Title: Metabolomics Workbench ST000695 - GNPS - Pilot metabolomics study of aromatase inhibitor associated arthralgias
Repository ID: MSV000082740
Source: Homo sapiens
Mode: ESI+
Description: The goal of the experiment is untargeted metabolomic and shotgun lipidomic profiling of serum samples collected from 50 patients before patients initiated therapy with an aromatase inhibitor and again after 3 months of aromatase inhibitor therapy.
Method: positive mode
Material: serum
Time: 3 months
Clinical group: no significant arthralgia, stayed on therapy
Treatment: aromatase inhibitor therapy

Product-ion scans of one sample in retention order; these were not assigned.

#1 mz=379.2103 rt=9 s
98.9723  42; 98.9786  28
101.0605  43; 112.9191  60
149.0207  321; 154.9314  106
154.9427  35; 172.9448  168
196.9497  140; 214.9529  1000
216.9524  63; 232.9618  304
251.1998  45; 256.9659  137
256.9791  102; 256.9872  68
256.9987  103; 257.0056  46
257.9744  23; 258.9418  183
258.9677  286; 274.9752  212
275.0163  354; 276.9680  166
276.9862  24; 316.8991  76
319.0117  51; 319.0357  76
326.2315  513; 337.0215  156
344.2405  198; 362.2524  406
379.2108  415

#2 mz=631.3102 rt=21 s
111.0383  95; 155.0613  579
173.0703  581; 199.0872  22
208.0903  170; 217.0940  1000
261.1175  155; 299.1195  75
309.1136  55; 316.1349  133
327.1227  78; 345.1306  321
371.1469  117; 389.1576  352
402.1523  24; 424.1777  69
433.1814  833; 434.1758  74
441.6920  33; 477.2041  257
505.7053  53; 527.7314  99
532.2288  36; 539.2338  64
549.7404  143; 558.7432  223
561.2175  139; 604.7595  39
605.2378  251; 613.1989  126
613.7537  185; 614.1874  49
614.2299  88; 622.7628  264

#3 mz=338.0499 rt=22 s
71.0383  163; 73.0359  90
88.0658  81; 88.0759  26
90.0664  69; 98.9851  54
126.0421  82; 177.0438  937
179.0399  1000; 194.0691  51
196.0624  26; 208.9519  59
210.9433  40; 230.0396  28
232.0407  160; 283.0425  31
285.0469  324; 320.9152  49

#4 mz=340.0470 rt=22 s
71.0373  154; 73.0331  63
88.0644  161; 90.0577  32
105.0880  46; 149.0256  55
155.0659  85; 155.0780  42
173.0793  221; 177.0451  440
179.0399  1000; 181.0375  400
217.1062  416; 232.0464  34
234.0416  52; 261.1349  55
287.0457  259; 297.1176  39
305.1652  40; 322.9055  153
323.0963  41; 323.1135  81
323.1706  390

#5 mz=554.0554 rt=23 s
112.8947  458; 112.9025  356
114.8924  179; 262.7532  724
270.8327  919; 286.7761  757
318.7169  399; 320.7206  1000
320.8444  800; 392.9168  443
518.4268  763

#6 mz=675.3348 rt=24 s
112.8936  773; 114.8931  268
114.9020  179; 136.9405  391
260.9297  405; 268.8313  616
270.8235  275; 292.8762  1000
294.8716  287; 296.8817  288
307.0195  585; 510.9633  189
577.2422  401; 614.9441  414
614.9843  207; 615.2521  828

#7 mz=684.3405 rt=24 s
112.8957  112; 114.8922  49
173.0768  40; 217.1087  89
260.7747  73; 276.9075  50
292.8853  104; 294.8813  52
307.0160  186; 308.8448  106
329.0386  110; 389.1994  60
390.8661  60; 433.2065  94
488.8369  67; 539.2670  140
561.2700  36; 605.2844  149
649.3030  77; 684.3505  1000

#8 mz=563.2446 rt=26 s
112.8961  19; 120.9658  15
136.9403  223; 202.9706  38
218.9436  177; 234.9161  44
284.9721  76; 292.8775  27
300.9457  321; 307.0141  30
308.8553  9; 309.0162  10
316.9212  129; 334.8996  8
366.9844  17; 367.0310  7
382.9495  74; 383.0073  8
398.9240  86; 464.7794  20
464.9520  214; 465.0096  7
480.9258  106; 563.2452  1000

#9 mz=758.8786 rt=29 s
136.9398  119; 155.0731  86
184.0767  188; 218.9404  154
218.9581  205; 292.8729  208
300.9440  704; 316.9190  784
382.9419  678; 398.9149  138
464.7854  149; 480.9042  76
480.9288  456; 496.9170  309
562.9240  329; 578.8876  292
578.9107  1000; 660.9054  178
660.9152  267

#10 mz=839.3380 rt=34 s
425.1362  300; 453.1673  1000
839.3394  101

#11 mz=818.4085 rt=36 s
119.0860  96; 135.0799  24
281.1389  50; 387.1805  224
404.2058  145; 415.2125  1000
432.2387  465; 818.4131  192

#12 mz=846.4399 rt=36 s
119.0860  103; 135.0807  27
281.1389  65; 415.2115  1000
432.2385  397; 846.4423  161

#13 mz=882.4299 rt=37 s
453.1690  1000; 454.1681  146
467.1584  99; 467.1912  50
468.1389  182; 468.1938  33
821.3569  22; 865.3926  122
865.4138  188; 873.9411  68
882.4323  608

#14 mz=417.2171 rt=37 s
91.0544  23; 107.0858  26
118.0751  23; 119.0859  724
120.0888  488; 121.0919  113
134.0693  15; 135.0799  43
136.0827  28; 282.1393  16
296.1216  15; 399.2221  21
417.2173  1000

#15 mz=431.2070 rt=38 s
116.9699  42; 119.0828  96
119.0927  96; 133.0649  800
220.0898  87; 237.0842  211
281.1447  33; 297.1344  1000
414.1929  179; 415.2195  379

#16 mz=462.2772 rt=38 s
69.0333  12; 107.0850  26
119.0852  172; 120.0882  131
121.0908  24; 135.0790  109
136.0816  13; 137.0836  38
194.1160  35; 282.1407  12
283.1388  9; 416.2158  78
417.2180  419; 445.1808  23
445.2126  75; 462.2730  1000

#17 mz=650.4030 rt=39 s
119.0863  90; 135.0818  33
219.1740  707; 281.1427  30
387.1693  15; 404.2017  18
415.2124  489; 416.2156  25
432.2391  147; 437.1886  16
438.1971  46; 454.1661  48
455.1769  73; 456.1441  23
456.1738  62; 650.4045  1000

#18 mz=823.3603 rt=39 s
409.1584  221; 437.1933  1000
453.1617  63; 823.3624  260

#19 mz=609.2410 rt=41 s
116.9678  81; 134.9785  20
195.0358  1000; 609.2389  387

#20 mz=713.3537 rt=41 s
135.0448  155; 299.1517  1000
415.2241  24; 416.2197  43
432.2269  25; 453.1613  70
609.0988  30; 713.3580  300

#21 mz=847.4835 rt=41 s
119.0863  146; 120.0892  36
135.0807  41; 281.1387  74
282.1420  31; 415.2115  1000
416.2160  962; 432.2381  399
433.2424  398

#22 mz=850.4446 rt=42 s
119.0860  187; 120.0890  104
135.0804  47; 136.0833  26
159.1349  28; 281.1367  74
282.1402  93; 283.1421  54
284.1488  29; 398.2025  38
415.2107  533; 416.2141  957
417.2176  1000; 418.2217  648
419.2225  256; 432.2361  188
433.2417  474; 434.2443  509
435.2457  464; 436.2415  60
436.2570  73; 437.1917  37
438.1965  20; 453.1708  24
850.4507  640

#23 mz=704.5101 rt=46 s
89.0604  16; 119.0885  14
131.1073  9; 145.1222  12
159.1399  38; 177.1133  15
203.1608  14; 275.2213  14
288.2939  19; 289.2925  40
290.2698  371; 349.2596  8
415.2054  30; 415.2180  71
416.2254  21; 417.2082  21
417.2191  13; 432.2316  37
434.2465  17; 437.1957  30
438.2015  74; 453.1573  26
453.1844  18; 454.1720  114
687.5034  27; 702.2184  11
704.5148  1000

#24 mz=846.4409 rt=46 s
119.0860  97; 135.0802  27
281.1382  62; 415.2107  1000
432.2377  306; 846.4417  104

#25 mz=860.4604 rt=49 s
119.0867  131; 133.1019  31
135.0798  31; 281.1370  67
411.1862  28; 415.2119  1000
429.2254  628; 432.2411  153
445.2426  26; 446.2540  369
860.4531  71

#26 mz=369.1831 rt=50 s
55.0604  23; 57.0712  21
83.0517  118; 147.1209  21
175.0142  58; 227.0462  28
240.1555  21; 257.0535  114
257.0900  22; 313.1187  1000
352.2889  45; 369.1847  576

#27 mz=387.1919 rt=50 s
83.0495  69; 147.1146  21
175.0147  264; 228.0538  28
231.0772  49; 257.0591  67
258.0629  23; 275.0723  66
313.1190  205; 314.1239  623
331.1303  624; 369.1748  20
370.1854  1000; 387.1943  865

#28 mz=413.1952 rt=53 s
69.0345  22; 79.0545  31
95.0538  17; 105.0655  18
111.0454  27; 115.0737  19
119.0859  93; 129.0537  30
133.0646  834; 149.1489  21
161.0996  44; 207.1786  25
232.9827  296; 250.9925  55
263.1304  127; 279.1216  761
293.0064  275; 308.1402  30
311.0159  138; 395.1942  69
395.3162  17; 396.3023  69
404.2941  70; 405.8819  70
413.1970  1000

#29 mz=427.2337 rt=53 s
59.0623  349; 134.0908  18
177.1116  7; 232.9894  27
283.1772  8; 284.1732  15
284.1895  11; 324.3241  10
367.1881  8; 373.3173  8
410.3123  44; 427.2343  1000

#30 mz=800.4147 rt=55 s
119.0851  106; 135.0804  25
281.1362  55; 313.1194  118
369.1801  540; 386.2091  232
397.2036  24; 415.2117  1000
432.2367  261; 800.4127  175

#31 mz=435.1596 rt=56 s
59.0635  8; 69.0398  6
80.9777  6; 98.9838  125
107.0839  7; 119.0849  84
120.0884  75; 121.0930  23
133.0619  10; 134.0676  9
135.0796  37; 136.0851  26
137.0843  8; 208.9493  38
210.9501  66; 212.9450  20
283.1466  18; 284.1393  6
284.1531  6; 320.9188  29
322.9181  93; 324.9058  7
324.9157  19; 392.9348  8
400.2057  10; 400.2212  6
417.2091  16; 418.2224  284
435.1575  1000

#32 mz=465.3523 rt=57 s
59.0652  162; 69.0445  53
100.1103  28; 116.9728  31
165.0367  73; 195.0283  52
243.2104  33; 279.2361  41
349.1041  116; 349.2412  26
353.2046  40; 354.1939  220
392.1490  56; 401.3416  89
405.1579  203; 405.2016  43
405.3341  100; 411.3181  50
423.2259  58; 429.3283  77
429.3493  161; 447.3303  26
447.3470  194; 447.3586  146
448.1677  45; 448.2091  1000
465.3518  462

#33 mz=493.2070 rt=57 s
59.0638  343; 89.0589  24
98.9833  66; 115.1059  27
133.0885  44; 147.1001  31
175.0193  50; 187.1534  52
195.0344  1000; 210.9419  74
252.0458  80; 307.1133  111
308.1060  100; 320.9188  23
331.1272  565; 363.1786  97
364.1672  115; 377.0888  49
387.1848  25; 395.0921  76
395.1056  208; 395.2913  25
420.2494  52; 432.8763  158
432.8938  231; 433.1547  211
433.8948  106; 451.1590  585
451.1829  168; 476.2089  28
484.3506  307

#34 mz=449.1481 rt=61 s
98.9866  24; 147.1130  31
163.0160  23; 175.0222  37
260.9940  156; 337.0252  329
393.0851  1000; 413.3496  45
431.3480  38; 431.8902  122
440.3151  23; 449.1456  957

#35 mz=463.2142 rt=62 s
59.0625  159; 59.0761  20
120.0881  23; 129.0542  12
195.0367  52; 418.2371  11
422.1817  152; 427.3300  76
430.0785  55; 433.1893  11
446.1282  22; 463.2102  1000

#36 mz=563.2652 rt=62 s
59.0634  112; 195.0361  154
521.3055  33; 527.3032  26
563.2698  1000

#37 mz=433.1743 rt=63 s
69.0369  21; 107.0867  35
119.0861  402; 120.0895  200
129.0540  21; 133.0653  54
134.0695  37; 135.0808  173
136.0846  96; 281.1391  83
282.1406  124; 392.1685  26
415.2130  40; 416.2144  1000
433.1739  92

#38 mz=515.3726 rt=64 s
59.0630  1000; 100.1122  93
119.0850  87; 133.0609  44
272.2568  155; 321.2335  134
416.2037  128; 439.2420  45
497.2948  125; 498.2514  53
498.3911  48; 515.3657  806

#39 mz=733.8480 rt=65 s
172.9779  90; 174.9726  42
282.9435  38; 284.9423  99
286.9414  54; 394.9102  78
396.9083  103; 398.9017  38
606.8434  24; 716.8198  1000
733.8453  201

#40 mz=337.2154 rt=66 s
59.0659  25; 133.0617  120
159.1085  41; 159.1165  62
195.0403  69; 216.9537  24
219.1408  49; 279.0987  137
337.2135  1000
